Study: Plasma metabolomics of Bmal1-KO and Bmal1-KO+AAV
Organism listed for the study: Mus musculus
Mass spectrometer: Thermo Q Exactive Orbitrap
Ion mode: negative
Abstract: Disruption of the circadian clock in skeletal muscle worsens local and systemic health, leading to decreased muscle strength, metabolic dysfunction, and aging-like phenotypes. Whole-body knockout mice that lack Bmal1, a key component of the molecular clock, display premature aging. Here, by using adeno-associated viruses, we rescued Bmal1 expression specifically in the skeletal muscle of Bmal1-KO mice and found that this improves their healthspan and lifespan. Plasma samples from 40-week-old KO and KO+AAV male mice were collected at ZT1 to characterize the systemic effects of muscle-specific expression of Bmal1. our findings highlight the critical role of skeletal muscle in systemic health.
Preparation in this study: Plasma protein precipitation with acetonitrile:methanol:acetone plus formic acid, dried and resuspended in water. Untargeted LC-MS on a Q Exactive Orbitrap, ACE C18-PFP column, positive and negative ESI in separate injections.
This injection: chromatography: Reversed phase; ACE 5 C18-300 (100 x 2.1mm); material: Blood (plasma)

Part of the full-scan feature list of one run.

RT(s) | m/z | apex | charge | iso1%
60 | 243.017 | 2.0e5 | - | -
60 | 659.083 | 2.6e5 | - | -
60 | 167.997 | 2.4e5 | - | -
60 | 103.003 | 2.4e5 | - | -
60 | 218.065 | 1.1e5 | - | -
60 | 881.165 | 1.5e5 | - | -
61 | 645.084 | 3.3e5 | - | -
61 | 979.161 | 1.7e5 | - | -
61 | 210.007 | 1.7e5 | - | -
61 | 356.991 | 4.7e5 | - | -
61 | 254.980 | 3.6e5 | - | -
61 | 951.171 | 1.2e5 | - | -
61 | 376.171 | 2.0e5 | - | -
61 | 647.084 | 1.9e5 | - | -
61 | 211.001 | 1.5e5 | - | -
61 | 720.221 | 1.3e5 | - | -
61 | 185.003 | 1.2e5 | - | -
61 | 958.181 | 1.4e5 | - | -
61 | 742.204 | 1.1e5 | - | -
61 | 307.082 | 4.1e5 | - | -
61 | 403.061 | 3.4e5 | - | -
61 | 942.214 | 2.2e5 | - | -
61 | 667.067 | 1.5e5 | - | -
62 | 136.991 | 4.3e5 | - | -
62 | 474.169 | 3.3e5 | - | -
62 | 745.282 | 2.2e5 | - | -
62 | 788.243 | 1.7e5 | - | -
62 | 290.660 | 1.4e5 | - | -
62 | 356.072 | 1.2e5 | - | -
62 | 219.015 | 1.0e5 | - | -
62 | 291.597 | 6.1e5 | - | -
62 | 246.066 | 1.7e5 | - | -
62 | 115.040 | 1.6e5 | - | -
62 | 162.040 | 1.6e5 | - | -
62 | 240.017 | 1.3e5 | - | -
62 | 79.956 | 1.2e5 | - | -
62 | 490.147 | 1.1e5 | - | -
62 | 173.009 | 8.0e5 | - | -
62 | 196.074 | 7.1e5 | - | -
62 | 96.922 | 7.0e5 | - | -
62 | 99.008 | 6.8e5 | - | -
62 | 110.899 | 6.4e5 | - | -
62 | 142.998 | 5.3e5 | - | -
62 | 176.993 | 4.6e5 | - | -
62 | 104.953 | 3.7e5 | - | -
62 | 213.017 | 3.5e5 | - | -
62 | 267.072 | 2.9e5 | - | -
62 | 299.098 | 2.9e5 | - | -
62 | 183.006 | 2.6e5 | - | -
62 | 111.008 | 2.1e5 | - | -
62 | 201.034 | 2.0e5 | - | -
62 | 671.101 | 1.9e5 | - | -
62 | 373.003 | 1.7e5 | - | -
62 | 178.990 | 1.3e5 | - | -
62 | 219.034 | 1.2e5 | - | -
62 | 85.029 | 1.2e5 | - | -
62 | 425.045 | 1.2e5 | - | -
62 | 198.071 | 2.4e5 | - | -
62 | 98.955 | 2.3e5 | - | -
62 | 959.176 | 1.2e5 | - | -
62 | 87.031 | 1.0e5 | - | -
62 | 744.278 | 7.7e5 | - | -
62 | 247.063 | 5.9e5 | - | -
62 | 146.082 | 4.8e5 | - | -
62 | 941.209 | 4.2e5 | - | -
62 | 766.260 | 4.1e5 | 1 | 41
62 | 460.109 | 3.3e5 | - | -
62 | 453.190 | 3.1e5 | - | -
62 | 206.102 | 2.1e5 | - | -
62 | 391.046 | 1.5e5 | - | -
62 | 202.091 | 1.2e5 | - | -
62 | 429.083 | 1.2e5 | - | -
63 | 935.199 | 5.6e5 | 1 | 38
63 | 957.182 | 3.4e5 | - | -
63 | 79.956 | 1.9e5 | - | -
63 | 248.096 | 1.5e5 | - | -
63 | 921.231 | 1.3e5 | - | -
63 | 417.082 | 1.1e5 | - | -
63 | 88.036 | 1.1e5 | - | -
63 | 622.132 | 6.7e5 | 1 | 51
63 | 140.996 | 2.4e5 | - | -
63 | 913.220 | 2.4e5 | 1 | 36
63 | 121.039 | 1.9e5 | - | -
63 | 782.235 | 1.2e5 | - | -
63 | 295.091 | 1.1e5 | - | -
63 | 411.031 | 4.1e5 | - | -
63 | 115.040 | 1.6e5 | - | -
63 | 347.004 | 1.1e5 | - | -
63 | 98.949 | 2.9e5 | - | -
63 | 233.047 | 1.8e5 | - | -
64 | 897.246 | 6.2e5 | 1 | 36
64 | 920.230 | 3.9e5 | - | -
64 | 480.091 | 2.6e5 | - | -
64 | 79.956 | 1.9e5 | - | -
64 | 100.946 | 1.6e5 | - | -
64 | 438.078 | 1.6e5 | - | -
64 | 163.061 | 3.0e5 | - | -
64 | 629.142 | 1.3e5 | - | -
64 | 282.083 | 1.3e5 | - | -
64 | 159.978 | 4.0e5 | - | -
